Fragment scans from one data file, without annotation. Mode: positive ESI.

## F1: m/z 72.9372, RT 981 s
Intense (>20%): 55.9346,57.0577,72.9371 | Moderate (5-20%): 42.0349,44.9967,45.0346,52.0313,55.0548,56.0498 | Faint (<5%): 58.0609

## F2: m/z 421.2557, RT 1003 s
Intense (>20%): 110.0715,223.1559,251.1503,290.1614,308.1714,393.2606 | Moderate (5-20%): 86.0978,178.1331,309.1758,421.2564

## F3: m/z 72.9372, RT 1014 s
Intense (>20%): 55.9348,72.9369 | Moderate (5-20%): 42.0345,44.9925,45.0530,57.0581

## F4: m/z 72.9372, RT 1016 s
Intense (>20%): 55.9345,72.9372 | Moderate (5-20%): 44.9917,55.0550,57.0576

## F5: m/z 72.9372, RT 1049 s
Intense (>20%): 55.9346,57.0575,72.9371 | Moderate (5-20%): 42.0337,44.9966,55.9565,56.0499 | Faint (<5%): 55.0533,56.9662

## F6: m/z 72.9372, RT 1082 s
Intense (>20%): 55.9345,72.9367 | Moderate (5-20%): 56.0499,57.0563 | Faint (<5%): 44.9957,53.0390,55.0550

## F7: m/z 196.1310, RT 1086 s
Intense (>20%): 138.0876,196.1310 | Moderate (5-20%): 55.9347,70.0640,107.9622,111.0724,146.8902,152.9616,154.0872,163.9523,164.9630,168.1486,178.0843,180.9557

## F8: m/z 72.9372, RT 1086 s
Intense (>20%): 55.9346,72.9375 | Moderate (5-20%): 42.0337,56.0501,57.0578

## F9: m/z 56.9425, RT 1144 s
Intense (>20%): 40.0188,42.0344,56.9404

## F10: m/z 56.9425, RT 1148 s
Intense (>20%): 56.9425 | Faint (<5%): 41.0241

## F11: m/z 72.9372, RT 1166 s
Intense (>20%): 55.9346,72.9371 | Moderate (5-20%): 42.0333,43.9831,44.9979,56.0493,56.9647,57.0565 | Faint (<5%): 55.0544

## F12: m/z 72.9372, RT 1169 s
Intense (>20%): 55.9346,72.9367 | Moderate (5-20%): 42.0340,44.9978,55.0559,56.9644 | Faint (<5%): 43.0376,57.0565,58.0623

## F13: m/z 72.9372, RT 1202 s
Intense (>20%): 55.9346,72.9371 | Moderate (5-20%): 44.9973,57.0579 | Faint (<5%): 55.0539

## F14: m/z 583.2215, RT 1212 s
Intense (>20%): 407.1884,583.2191 | Moderate (5-20%): 408.1910

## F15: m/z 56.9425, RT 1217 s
Intense (>20%): 56.9424 | Moderate (5-20%): 41.0392,42.0337

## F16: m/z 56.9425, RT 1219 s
Intense (>20%): 42.0348,56.9422 | Moderate (5-20%): 41.0270

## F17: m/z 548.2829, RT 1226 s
Intense (>20%): 504.2930,548.2808 | Moderate (5-20%): 256.1375,284.1336 | Faint (<5%): 72.0794,86.0949,183.1228,285.1367,357.2180,505.2988,518.2478,525.7527,526.2532,539.2523

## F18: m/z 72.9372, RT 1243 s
Intense (>20%): 55.9346,72.9370 | Moderate (5-20%): 42.0342,43.9830,56.0496 | Faint (<5%): 54.0425,57.0565

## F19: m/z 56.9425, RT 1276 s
Intense (>20%): 56.9417 | Moderate (5-20%): 42.0329 | Faint (<5%): 41.0376

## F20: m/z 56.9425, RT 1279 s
Intense (>20%): 56.9420 | Moderate (5-20%): 41.0390,42.0345

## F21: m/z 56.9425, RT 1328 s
Intense (>20%): 56.9422 | Moderate (5-20%): 42.0344

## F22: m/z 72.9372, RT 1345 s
Intense (>20%): 55.9347,72.9372 | Moderate (5-20%): 56.0494,57.0577

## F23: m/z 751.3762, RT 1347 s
Intense (>20%): 751.3740 | Faint (<5%): 148.0591,175.1172,243.1284,276.1602,491.7613,607.0116,621.3410,621.8256,666.6579,684.5775,707.3196,708.6667,742.8622

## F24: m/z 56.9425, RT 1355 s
Intense (>20%): 42.0340,56.9419 | Moderate (5-20%): 43.0184 | Faint (<5%): 52.0678

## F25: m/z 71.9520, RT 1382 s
Intense (>20%): 42.0339,55.0542,56.0492,57.0576,71.9522 | Moderate (5-20%): 44.0500,53.0398 | Faint (<5%): 70.0660

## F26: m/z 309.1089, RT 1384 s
Intense (>20%): 43.0192,112.0842,120.0787,121.0634,146.9804,209.0160,212.0090,227.0909,229.8993,247.0702,247.9525,251.0895,265.0781,309.1069

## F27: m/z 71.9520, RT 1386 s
Intense (>20%): 42.0340,55.0546,56.0499,57.0579,71.9520 | Moderate (5-20%): 44.0130,44.0497,53.0391,55.9575 | Faint (<5%): 41.0390

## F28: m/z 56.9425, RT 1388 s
Intense (>20%): 56.9419 | Moderate (5-20%): 42.0336

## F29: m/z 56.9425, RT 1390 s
Intense (>20%): 56.9424 | Moderate (5-20%): 42.0328,43.0174

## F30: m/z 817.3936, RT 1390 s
Intense (>20%): 558.2363,671.3245,817.3912 | Moderate (5-20%): 102.0568,260.1593,373.1807,389.1940,501.2233,647.2751,669.6838,672.3226,788.6183,799.3775,799.7405

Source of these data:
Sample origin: Homo sapiens
MS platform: 6545 Q-TOF LC/MS
Dose: 40 uL injection
Dataset: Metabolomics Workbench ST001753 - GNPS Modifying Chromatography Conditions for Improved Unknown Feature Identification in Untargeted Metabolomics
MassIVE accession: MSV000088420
